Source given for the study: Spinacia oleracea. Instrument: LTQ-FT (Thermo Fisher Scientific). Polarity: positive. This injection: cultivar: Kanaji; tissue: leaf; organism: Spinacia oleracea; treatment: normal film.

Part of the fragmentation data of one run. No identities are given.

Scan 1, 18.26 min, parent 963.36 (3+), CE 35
{1362.88, 172}
{1354.49, 424}
{1352.22, 159}
{1316.64, 247}
{948.27, 537}
{946.23, 1000}
{945.54, 226}
{943.25, 312}
{942.51, 647}
{940.68, 172}
{938.58, 216}
{937.35, 184}
{936.35, 163}
{932.70, 470}
{927.54, 239}
{926.72, 216}
{921.47, 152}
{909.61, 184}
{908.58, 135}
{900.50, 185}
{897.44, 135}
{893.93, 133}

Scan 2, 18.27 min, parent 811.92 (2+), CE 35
{1223.61, 61}
{1222.54, 166}
{1221.47, 70}
{1166.57, 139}
{1165.57, 255}
{1164.64, 170}
{1066.43, 116}
{1065.33, 67}
{995.41, 54}
{794.38, 64}
{793.60, 99}
{789.23, 48}
{788.51, 265}
{737.49, 632}
{736.73, 1000}
{728.18, 135}
{723.55, 111}
{722.82, 149}
{680.97, 377}
{680.20, 769}
{667.00, 120}
{666.23, 301}

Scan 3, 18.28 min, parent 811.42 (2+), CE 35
{1222.46, 75}
{1221.42, 89}
{1166.47, 47}
{1165.46, 121}
{1164.41, 203}
{1066.35, 58}
{1065.45, 97}
{995.44, 36}
{994.41, 51}
{794.01, 48}
{793.15, 85}
{788.16, 171}
{737.44, 135}
{736.55, 1000}
{727.67, 68}
{723.52, 30}
{722.66, 177}
{680.99, 110}
{680.01, 624}
{666.84, 54}
{666.07, 255}

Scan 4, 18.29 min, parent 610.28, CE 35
{578.22, 79}
{577.19, 242}
{449.29, 241}
{448.23, 1000}
{437.23, 33}
{436.09, 125}
{434.25, 33}
{398.24, 255}
{397.21, 998}
{368.21, 122}
{366.24, 46}
{365.22, 137}
{236.17, 101}
{224.14, 31}
{195.14, 172}
{174.18, 33}

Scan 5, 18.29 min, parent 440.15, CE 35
{423.10, 121}
{422.14, 1000}

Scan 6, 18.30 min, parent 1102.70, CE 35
{1084.44, 244}
{1044.47, 263}
{1043.59, 39}
{989.28, 69}
{892.86, 66}
{891.94, 43}
{834.60, 36}
{745.99, 39}
{666.31, 1000}
{665.25, 604}
{648.18, 215}
{647.21, 134}
{637.17, 49}
{608.27, 51}
{607.34, 62}
{537.32, 33}
{536.28, 39}
{504.51, 43}
{487.31, 61}
{486.25, 119}
{485.32, 145}
{339.24, 38}

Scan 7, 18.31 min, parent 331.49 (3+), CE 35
{475.85, 31}
{475.16, 185}
{461.36, 1000}
{452.41, 34}
{447.74, 65}
{447.12, 234}
{438.35, 101}
{424.30, 123}
{396.70, 97}
{322.29, 156}
{316.30, 310}
{315.60, 160}
{306.29, 80}

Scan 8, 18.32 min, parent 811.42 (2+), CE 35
{1223.53, 34}
{1222.54, 79}
{1221.51, 102}
{1166.47, 33}
{1165.45, 143}
{1164.48, 191}
{1066.47, 67}
{1065.40, 79}
{994.48, 50}
{793.97, 47}
{793.17, 85}
{788.07, 161}
{737.40, 203}
{736.56, 1000}
{728.03, 47}
{723.59, 36}
{722.67, 158}
{680.83, 134}
{680.03, 562}
{666.86, 37}
{666.07, 202}

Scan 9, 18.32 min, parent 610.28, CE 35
{592.24, 30}
{578.22, 78}
{577.17, 207}
{449.20, 192}
{448.19, 1000}
{436.09, 120}
{398.22, 219}
{397.18, 932}
{368.21, 111}
{366.21, 39}
{365.19, 121}
{348.08, 30}
{236.16, 82}
{195.10, 150}
{174.17, 32}

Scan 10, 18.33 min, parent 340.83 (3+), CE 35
{475.35, 85}
{461.40, 1000}
{452.12, 84}
{447.11, 33}
{438.39, 84}
{402.89, 36}
{331.65, 45}
{325.59, 219}
{315.87, 31}

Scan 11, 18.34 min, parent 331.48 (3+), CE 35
{475.34, 355}
{461.82, 360}
{461.17, 1000}
{452.48, 62}
{447.30, 375}
{438.39, 162}
{437.36, 43}
{424.37, 155}
{402.64, 42}
{396.89, 158}
{322.24, 277}
{316.27, 448}
{315.60, 160}
{306.39, 176}

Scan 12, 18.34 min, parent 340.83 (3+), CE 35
{475.37, 81}
{461.35, 1000}
{452.32, 89}
{438.36, 90}
{402.82, 35}
{396.82, 36}
{331.64, 68}
{325.57, 194}

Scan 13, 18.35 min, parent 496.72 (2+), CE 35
{482.87, 46}
{474.28, 48}
{473.67, 131}
{447.82, 95}
{447.18, 333}
{438.29, 730}
{424.34, 1000}
{415.89, 66}
{410.76, 41}
{410.16, 92}

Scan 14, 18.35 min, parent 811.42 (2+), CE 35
{1222.44, 70}
{1221.50, 96}
{1166.54, 45}
{1165.46, 128}
{1164.51, 178}
{1066.42, 47}
{1065.37, 90}
{995.44, 31}
{994.33, 51}
{794.00, 50}
{793.19, 76}
{788.49, 98}
{787.77, 85}
{737.43, 144}
{736.56, 1000}
{727.69, 72}
{722.64, 152}
{681.01, 103}
{680.06, 632}
{666.14, 206}
{308.23, 35}

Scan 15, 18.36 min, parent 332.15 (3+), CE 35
{475.84, 113}
{475.19, 155}
{462.24, 150}
{461.41, 1000}
{447.94, 139}
{447.17, 174}
{439.32, 39}
{438.39, 100}
{424.33, 93}
{402.83, 34}
{397.32, 57}
{396.62, 81}
{322.39, 239}
{316.74, 167}
{315.98, 395}
{307.26, 33}
{306.41, 78}

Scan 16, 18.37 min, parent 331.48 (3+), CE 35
{475.40, 216}
{461.34, 1000}
{452.55, 43}
{447.33, 246}
{438.41, 99}
{424.45, 122}
{396.85, 131}
{322.23, 178}
{316.41, 241}
{315.78, 228}
{306.28, 74}

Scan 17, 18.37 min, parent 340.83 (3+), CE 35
{475.32, 91}
{461.35, 1000}
{452.28, 99}
{447.35, 39}
{438.19, 88}
{396.94, 42}
{331.67, 63}
{325.65, 209}

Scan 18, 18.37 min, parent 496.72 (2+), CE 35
{482.87, 43}
{473.91, 181}
{447.34, 420}
{438.31, 714}
{433.35, 32}
{424.34, 1000}
{415.88, 68}
{410.22, 86}

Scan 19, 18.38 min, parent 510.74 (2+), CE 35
{497.00, 40}
{487.86, 162}
{461.39, 410}
{452.30, 646}
{447.38, 49}
{438.36, 1000}
{429.92, 70}
{424.20, 79}

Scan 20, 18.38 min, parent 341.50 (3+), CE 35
{475.51, 85}
{462.38, 137}
{461.45, 1000}
{452.38, 90}
{438.42, 85}
{402.85, 38}
{331.81, 65}
{326.33, 37}
{325.63, 203}

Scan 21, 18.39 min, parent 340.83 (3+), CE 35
{475.30, 109}
{461.39, 1000}
{452.37, 110}
{438.37, 100}
{402.86, 44}
{396.84, 31}
{331.57, 69}
{325.60, 205}

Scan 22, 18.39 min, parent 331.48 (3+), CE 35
{475.29, 250}
{461.32, 1000}
{452.62, 36}
{447.75, 76}
{447.14, 203}
{438.81, 38}
{438.12, 70}
{437.25, 34}
{424.18, 94}
{402.64, 36}
{396.91, 134}
{322.24, 225}
{316.30, 301}
{315.62, 154}
{306.35, 112}

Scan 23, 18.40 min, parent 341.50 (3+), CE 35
{475.88, 84}
{475.14, 104}
{462.85, 36}
{461.87, 852}
{461.20, 1000}
{452.41, 163}
{447.86, 36}
{447.21, 42}
{438.88, 75}
{438.20, 97}
{402.93, 55}
{396.82, 54}
{331.79, 158}
{326.00, 227}
{325.40, 194}
{316.00, 54}

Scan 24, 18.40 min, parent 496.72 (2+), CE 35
{482.74, 35}
{473.84, 238}
{447.81, 120}
{447.19, 426}
{438.33, 946}
{433.30, 53}
{424.83, 361}
{424.20, 1000}
{415.93, 97}
{410.38, 179}

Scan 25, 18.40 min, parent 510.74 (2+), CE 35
{496.92, 60}
{487.89, 170}
{461.33, 361}
{452.33, 641}
{447.34, 34}
{438.37, 1000}
{429.90, 67}
{424.39, 123}

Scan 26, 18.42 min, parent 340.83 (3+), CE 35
{475.35, 80}
{461.35, 1000}
{452.33, 86}
{438.40, 89}
{331.76, 59}
{325.60, 206}

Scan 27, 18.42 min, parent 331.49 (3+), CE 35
{475.26, 368}
{461.75, 394}
{461.14, 1000}
{452.59, 55}
{447.31, 438}
{438.86, 50}
{437.94, 137}
{424.31, 174}
{402.65, 40}
{396.80, 173}
{322.29, 313}
{316.31, 387}
{315.70, 216}
{306.28, 196}

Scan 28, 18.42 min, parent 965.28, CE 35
{949.35, 457}
{946.03, 227}
{943.12, 354}
{935.27, 470}
{933.41, 714}
{929.28, 356}
{927.79, 281}
{912.51, 143}
{909.91, 1000}
{866.88, 521}
{863.41, 487}
{855.73, 906}
{826.30, 261}
{825.66, 469}
{807.54, 179}
{741.02, 273}
{641.06, 323}
{479.35, 172}
{389.29, 583}
{358.67, 264}
{347.21, 477}
{342.20, 236}

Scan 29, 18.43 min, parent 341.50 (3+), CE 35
{475.39, 84}
{462.33, 175}
{461.43, 1000}
{452.42, 108}
{447.31, 33}
{438.92, 57}
{438.14, 67}
{402.86, 33}
{331.75, 94}
{326.02, 132}
{325.40, 126}

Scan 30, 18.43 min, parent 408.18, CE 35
{390.19, 31}
{333.20, 151}
{279.07, 1000}
{262.05, 570}
{162.15, 221}

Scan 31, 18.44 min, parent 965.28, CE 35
{949.64, 1000}
{948.37, 100}
{947.13, 242}
{936.59, 244}
{935.14, 246}
{934.32, 109}
{933.12, 188}
{928.33, 195}
{926.94, 125}
{921.39, 272}
{915.00, 303}
{903.90, 154}
{902.36, 415}
{892.68, 196}
{851.33, 128}
{786.92, 86}
{665.13, 171}
{626.40, 92}
{479.05, 108}
{474.19, 255}
{389.03, 661}
{347.27, 90}

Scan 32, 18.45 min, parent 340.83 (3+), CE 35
{475.19, 67}
{461.46, 1000}
{452.28, 99}
{438.10, 70}
{402.81, 43}
{331.66, 45}
{325.59, 209}

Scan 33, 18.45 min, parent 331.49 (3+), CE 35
{475.32, 207}
{461.31, 1000}
{452.52, 40}
{447.79, 91}
{447.14, 191}
{438.39, 100}
{424.74, 30}
{424.06, 95}
{396.92, 109}
{322.28, 169}
{316.10, 470}
{306.32, 96}

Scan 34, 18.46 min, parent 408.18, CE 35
{390.12, 34}
{333.24, 173}
{279.09, 1000}
{262.00, 548}
{162.11, 227}

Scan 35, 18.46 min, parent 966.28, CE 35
{948.56, 138}
{938.49, 106}
{929.61, 1000}
{895.37, 574}
{882.11, 385}
{880.41, 218}
{836.72, 307}
{701.61, 283}
{692.36, 194}
{641.16, 254}
{602.40, 260}
{592.73, 183}
{538.55, 216}
{501.52, 252}
{480.21, 464}
{479.38, 298}

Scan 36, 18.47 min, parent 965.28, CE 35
{950.55, 146}
{949.42, 1000}
{946.65, 264}
{943.13, 836}
{941.43, 329}
{935.54, 380}
{896.46, 155}
{882.85, 243}
{871.81, 495}
{802.93, 569}
{785.03, 430}
{765.23, 188}
{748.09, 134}
{652.36, 132}
{641.07, 367}
{572.42, 133}
{550.96, 255}
{511.89, 194}
{501.08, 342}
{388.98, 227}
{347.35, 172}
{346.08, 242}

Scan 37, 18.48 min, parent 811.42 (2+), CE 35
{1222.54, 72}
{1221.51, 104}
{1166.53, 36}
{1165.55, 105}
{1164.56, 218}
{1066.43, 59}
{1065.39, 99}
{994.45, 48}
{793.86, 54}
{793.08, 47}
{788.96, 39}
{788.16, 156}
{737.42, 158}
{736.55, 1000}
{728.41, 35}
{727.67, 59}
{723.15, 103}
{722.40, 103}
{680.93, 115}
{680.07, 678}
{666.46, 144}
{665.82, 116}

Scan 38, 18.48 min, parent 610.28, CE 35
{578.27, 81}
{577.23, 233}
{449.16, 215}
{448.15, 1000}
{436.04, 134}
{434.22, 44}
{398.32, 236}
{397.24, 979}
{368.16, 114}
{366.26, 52}
{365.20, 127}
{236.14, 94}
{224.06, 33}
{195.09, 184}

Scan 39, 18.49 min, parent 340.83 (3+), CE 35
{475.18, 60}
{461.38, 1000}
{452.35, 96}
{438.21, 64}
{402.68, 37}
{331.63, 55}
{325.60, 193}

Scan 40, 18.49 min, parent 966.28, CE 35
{936.32, 1000}
{931.33, 253}
{909.46, 643}
{880.54, 91}
{871.69, 141}
{862.34, 134}
{804.14, 346}
{786.43, 163}
{718.32, 142}
{692.10, 180}
{570.83, 353}
{537.16, 112}
{519.70, 163}
{510.16, 107}
{507.21, 97}

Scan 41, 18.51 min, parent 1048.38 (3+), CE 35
{1491.08, 145}
{1436.08, 165}
{1378.19, 114}
{1027.44, 1000}
{1023.74, 312}
{1021.53, 226}
{1018.06, 311}
{1017.25, 93}
{1015.76, 110}
{1014.57, 156}
{1009.64, 95}
{1008.35, 110}
{1002.28, 122}
{996.00, 121}
{994.32, 338}
{992.16, 97}
{988.36, 89}
{985.04, 152}
{977.07, 87}
{970.45, 85}
{966.79, 127}
{942.08, 89}

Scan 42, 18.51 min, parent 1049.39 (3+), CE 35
{1491.32, 190}
{1490.57, 193}
{1436.97, 259}
{1436.17, 231}
{1028.20, 583}
{1027.39, 1000}
{1024.72, 195}
{1023.90, 341}
{1022.55, 165}
{1021.63, 267}
{1018.43, 379}
{1017.57, 442}
{1015.11, 258}
{1014.29, 223}
{1012.66, 357}
{1008.38, 209}
{1006.82, 248}
{994.85, 436}
{991.26, 287}
{988.52, 277}
{973.28, 195}
{963.74, 172}

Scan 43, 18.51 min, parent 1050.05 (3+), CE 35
{1491.76, 212}
{1460.28, 96}
{1436.58, 161}
{1379.14, 154}
{1034.16, 129}
{1028.88, 256}
{1028.00, 1000}
{1025.31, 95}
{1024.64, 269}
{1024.00, 114}
{1022.11, 450}
{1018.53, 235}
{1016.26, 96}
{1015.21, 168}
{1012.67, 183}
{1001.23, 122}
{996.15, 99}
{995.18, 198}
{992.70, 110}
{989.20, 136}
{985.80, 173}
{970.22, 112}

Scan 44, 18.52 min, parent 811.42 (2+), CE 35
{1222.48, 70}
{1221.49, 84}
{1166.42, 52}
{1165.46, 143}
{1164.49, 161}
{1066.42, 50}
{1065.44, 91}
{994.36, 46}
{794.09, 31}
{793.10, 57}
{788.53, 114}
{787.84, 70}
{737.45, 172}
{736.58, 1000}
{728.15, 55}
{722.63, 147}
{680.46, 379}
{679.73, 307}
{666.90, 41}
{666.01, 199}
{308.14, 33}

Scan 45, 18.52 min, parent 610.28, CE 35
{592.18, 30}
{578.32, 78}
{577.26, 228}
{449.18, 262}
{448.16, 1000}
{436.13, 136}
{434.13, 32}
{398.26, 270}
{397.24, 927}
{368.23, 104}
{366.24, 55}
{365.18, 130}
{348.24, 32}
{336.15, 37}
{236.16, 86}
{195.15, 170}
{174.09, 42}

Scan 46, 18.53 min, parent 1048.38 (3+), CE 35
{1490.74, 267}
{1457.46, 132}
{1453.56, 155}
{1378.46, 173}
{1306.48, 181}
{1027.35, 1000}
{1024.19, 405}
{1023.41, 552}
{1022.05, 158}
{1021.37, 616}
{1018.71, 217}
{1017.83, 597}
{1014.84, 208}
{1014.05, 290}
{1012.31, 205}
{1011.59, 180}
{1008.35, 189}
{1002.45, 149}
{1000.85, 163}
{994.01, 207}
{985.15, 138}
{973.19, 156}

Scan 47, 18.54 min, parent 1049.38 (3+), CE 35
{1453.69, 125}
{1435.92, 197}
{1306.43, 139}
{1033.56, 126}
{1031.29, 145}
{1027.60, 1000}
{1023.89, 389}
{1021.75, 545}
{1020.98, 159}
{1018.81, 184}
{1018.10, 536}
{1016.00, 230}
{1014.81, 195}
{1013.56, 155}
{1008.84, 198}
{1005.99, 139}
{1002.43, 149}
{994.52, 483}
{992.46, 199}
{973.53, 149}
{969.27, 184}
{967.14, 127}

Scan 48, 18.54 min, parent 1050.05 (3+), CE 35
{1489.06, 165}
{1483.18, 182}
{1436.87, 242}
{1033.77, 201}
{1028.45, 654}
{1027.78, 1000}
{1024.86, 419}
{1024.12, 326}
{1022.26, 349}
{1021.42, 236}
{1018.71, 250}
{1017.90, 184}
{1016.69, 186}
{1014.94, 330}
{1012.06, 162}
{995.13, 349}
{992.91, 182}
{991.90, 174}
{989.18, 191}
{986.59, 190}
{964.83, 181}
{963.93, 184}

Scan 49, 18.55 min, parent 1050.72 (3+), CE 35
{1492.81, 321}
{1490.29, 141}
{1484.01, 148}
{1437.96, 323}
{1376.43, 155}
{1028.98, 542}
{1028.30, 1000}
{1025.09, 554}
{1022.69, 462}
{1019.84, 215}
{1018.99, 394}
{1017.07, 441}
{1015.99, 183}
{1013.24, 226}
{1012.34, 187}
{1009.60, 317}
{1003.83, 163}
{1002.90, 148}
{995.43, 210}
{994.13, 215}
{993.12, 151}
{989.53, 200}

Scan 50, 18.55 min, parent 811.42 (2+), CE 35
{1222.53, 77}
{1221.50, 113}
{1166.53, 48}
{1165.49, 144}
{1164.45, 181}
{1066.43, 54}
{1065.42, 91}
{995.37, 33}
{994.47, 49}
{793.63, 82}
{792.83, 38}
{788.63, 114}
{787.84, 80}
{737.41, 135}
{736.58, 1000}
{727.70, 61}
{723.05, 138}
{722.35, 90}
{680.94, 118}
{680.03, 714}
{666.52, 171}
{665.78, 138}

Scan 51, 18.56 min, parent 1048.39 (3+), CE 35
{1490.84, 387}
{1454.57, 195}
{1435.60, 236}
{1428.17, 156}
{1028.15, 154}
{1027.45, 1000}
{1024.33, 204}
{1023.58, 423}
{1021.61, 211}
{1018.71, 184}
{1017.85, 464}
{1014.36, 260}
{1012.22, 160}
{1010.67, 175}
{1009.36, 157}
{1002.44, 254}
{994.62, 283}
{988.45, 180}
{985.08, 306}
{974.06, 149}
{969.32, 192}
{963.97, 147}

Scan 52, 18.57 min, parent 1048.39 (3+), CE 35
{1490.88, 113}
{1487.61, 123}
{1459.41, 124}
{1453.22, 100}
{1435.27, 138}
{1378.22, 139}
{1030.62, 118}
{1027.50, 1000}
{1026.90, 147}
{1023.55, 385}
{1021.45, 349}
{1017.67, 332}
{1014.16, 275}
{1012.67, 112}
{1011.75, 103}
{1008.24, 128}
{1002.01, 123}
{1000.69, 111}
{994.15, 157}
{982.54, 142}
{970.95, 108}
{969.01, 137}

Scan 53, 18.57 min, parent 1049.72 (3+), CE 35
{1454.68, 208}
{1446.58, 136}
{1378.74, 177}
{1361.66, 160}
{1346.86, 138}
{1027.84, 1000}
{1024.81, 146}
{1023.85, 201}
{1022.62, 168}
{1021.84, 332}
{1019.05, 136}
{1018.22, 270}
{1015.77, 139}
{1014.96, 545}
{1012.35, 209}
{1010.37, 207}
{1002.53, 192}
{994.47, 182}
{993.33, 348}
{973.59, 170}
{915.09, 173}
{911.45, 137}

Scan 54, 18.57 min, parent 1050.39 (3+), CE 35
{1492.65, 168}
{1489.69, 143}
{1438.07, 150}
{1379.34, 176}
{1034.22, 139}
{1028.23, 1000}
{1025.59, 136}
{1024.55, 479}
{1023.12, 165}
{1022.29, 393}
{1019.47, 176}
{1018.69, 345}
{1016.42, 206}
{1015.24, 302}
{1012.84, 129}
{1009.58, 160}
{1003.77, 160}
{997.31, 143}
{995.80, 208}
{994.76, 243}
{964.21, 164}
{958.37, 180}

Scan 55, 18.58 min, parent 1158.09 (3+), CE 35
{996.56, 1000}

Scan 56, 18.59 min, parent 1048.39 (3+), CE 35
{1490.94, 391}
{1487.91, 213}
{1030.75, 241}
{1027.98, 742}
{1027.26, 1000}
{1024.34, 258}
{1023.72, 466}
{1022.91, 332}
{1021.56, 832}
{1020.00, 231}
{1018.22, 570}
{1017.14, 339}
{1014.03, 221}
{1012.10, 405}
{1011.06, 239}
{1009.11, 397}
{1000.74, 214}
{996.46, 240}
{994.74, 263}
{993.95, 381}
{986.53, 214}
{973.09, 364}

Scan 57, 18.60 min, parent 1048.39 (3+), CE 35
{1488.12, 142}
{1481.93, 175}
{1435.57, 151}
{1363.88, 154}
{1302.87, 142}
{1030.93, 196}
{1027.30, 1000}
{1024.33, 194}
{1023.33, 396}
{1021.26, 555}
{1017.79, 415}
{1015.29, 190}
{1014.07, 322}
{1011.93, 587}
{1000.42, 145}
{996.38, 164}
{994.01, 142}
{993.01, 216}
{991.86, 137}
{974.84, 142}
{969.21, 179}
{963.34, 134}

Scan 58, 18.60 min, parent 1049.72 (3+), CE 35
{1491.43, 133}
{1459.04, 145}
{1436.21, 145}
{1030.76, 126}
{1028.96, 172}
{1027.90, 1000}
{1027.19, 160}
{1024.44, 233}
{1023.60, 126}
{1021.91, 391}
{1019.11, 141}
{1018.20, 614}
{1015.54, 160}
{1014.61, 321}
{1012.52, 397}
{1008.81, 204}
{1002.88, 146}
{1000.68, 135}
{994.26, 132}
{985.97, 139}
{982.71, 136}
{963.73, 134}

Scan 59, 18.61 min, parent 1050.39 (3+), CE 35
{1492.20, 152}
{1379.56, 139}
{1371.26, 142}
{1028.55, 1000}
{1027.85, 347}
{1025.27, 237}
{1024.46, 221}
{1023.20, 133}
{1022.40, 366}
{1021.62, 183}
{1020.67, 146}
{1018.70, 455}
{1016.78, 146}
{1015.97, 156}
{1015.20, 233}
{1013.30, 231}
{1012.40, 175}
{1009.78, 205}
{995.33, 288}
{994.30, 138}
{989.42, 162}
{970.61, 127}

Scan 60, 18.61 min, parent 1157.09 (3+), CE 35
{1092.80, 1000}
{955.23, 301}

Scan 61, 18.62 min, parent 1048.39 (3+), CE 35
{1491.27, 224}
{1490.41, 245}
{1435.94, 264}
{1435.22, 166}
{1028.12, 304}
{1027.29, 1000}
{1024.98, 223}
{1024.02, 617}
{1022.15, 185}
{1021.27, 339}
{1020.46, 145}
{1018.33, 352}
{1014.79, 144}
{1014.07, 186}
{1012.00, 332}
{1000.77, 143}
{994.47, 502}
{989.09, 177}
{985.25, 156}
{969.29, 192}
{959.60, 137}
{957.57, 189}

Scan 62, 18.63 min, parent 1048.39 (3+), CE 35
{1491.03, 188}
{1488.46, 145}
{1458.83, 134}
{1435.74, 206}
{1378.30, 162}
{1374.94, 132}
{1369.39, 202}
{1030.74, 172}
{1027.23, 1000}
{1023.59, 361}
{1021.42, 482}
{1018.46, 200}
{1017.67, 738}
{1014.27, 162}
{1012.24, 221}
{1011.58, 305}
{1000.68, 149}
{996.20, 165}
{994.11, 334}
{992.56, 292}
{967.06, 223}
{939.70, 147}

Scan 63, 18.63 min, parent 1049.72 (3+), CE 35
{1492.11, 125}
{1491.06, 228}
{1437.54, 140}
{1028.42, 296}
{1027.64, 1000}
{1024.67, 135}
{1023.84, 307}
{1022.41, 277}
{1021.56, 442}
{1018.63, 221}
{1018.03, 345}
{1015.74, 181}
{1014.71, 162}
{1012.29, 160}
{1008.69, 139}
{1001.49, 137}
{995.39, 167}
{994.71, 178}
{994.01, 223}
{988.71, 167}
{985.52, 139}
{973.68, 130}
